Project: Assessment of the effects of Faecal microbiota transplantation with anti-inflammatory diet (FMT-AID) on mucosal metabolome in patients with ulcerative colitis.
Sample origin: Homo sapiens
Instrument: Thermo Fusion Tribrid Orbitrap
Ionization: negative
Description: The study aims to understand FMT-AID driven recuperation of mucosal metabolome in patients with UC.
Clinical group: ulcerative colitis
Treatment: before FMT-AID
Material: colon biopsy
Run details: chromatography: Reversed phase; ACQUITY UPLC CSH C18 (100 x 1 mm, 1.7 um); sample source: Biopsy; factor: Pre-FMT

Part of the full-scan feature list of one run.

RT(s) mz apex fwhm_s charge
500 147.0451 1.5e4 12 -
500 433.9613 1.2e4 7 -
500 150.0018 8.9e3 12 -
502 608.2403 6.8e4 11 1
502 397.0132 4.1e4 16 1
502 515.2185 3.7e4 7 -
502 422.1759 3.3e4 7 -
502 197.0819 2.1e4 21 -
502 465.0007 1.5e4 12 -
502 426.2136 9.6e3 7 -
502 215.1290 6.7e3 32 -
504 209.0796 9.4e4 9 -
504 239.1290 4.2e4 11 -
504 355.1037 3.8e4 14 -
504 222.0773 3.4e4 30 -
504 287.1502 2.3e4 7 -
504 125.0971 2.2e4 7 -
504 400.1914 2.1e4 9 -
504 277.0673 1.8e4 7 -
504 432.1813 1.8e4 11 -
504 255.1240 1.4e4 60 -
504 191.0351 1.3e4 9 -
504 418.9799 1.3e4 7 -
504 329.1608 1.1e4 21 -
504 287.0230 9.5e3 7 -
505 237.1134 3.3e4 11 -
505 271.0502 1.7e4 7 -
505 482.2873 1.2e4 16 -
505 411.2027 1.0e4 9 -
505 210.0409 8.7e3 25 -
505 93.0344 8.2e3 23 -
505 258.9920 6.5e3 7 -
505 229.0120 5.9e3 14 -
507 243.1239 6.3e4 12 -
507 452.1499 2.6e4 9 -
507 526.9711 1.3e4 14 -
507 331.1302 1.0e4 9 -
507 431.2290 1.0e4 11 -
507 266.5379 9.5e3 80 -
507 222.0021 7.7e3 9 -
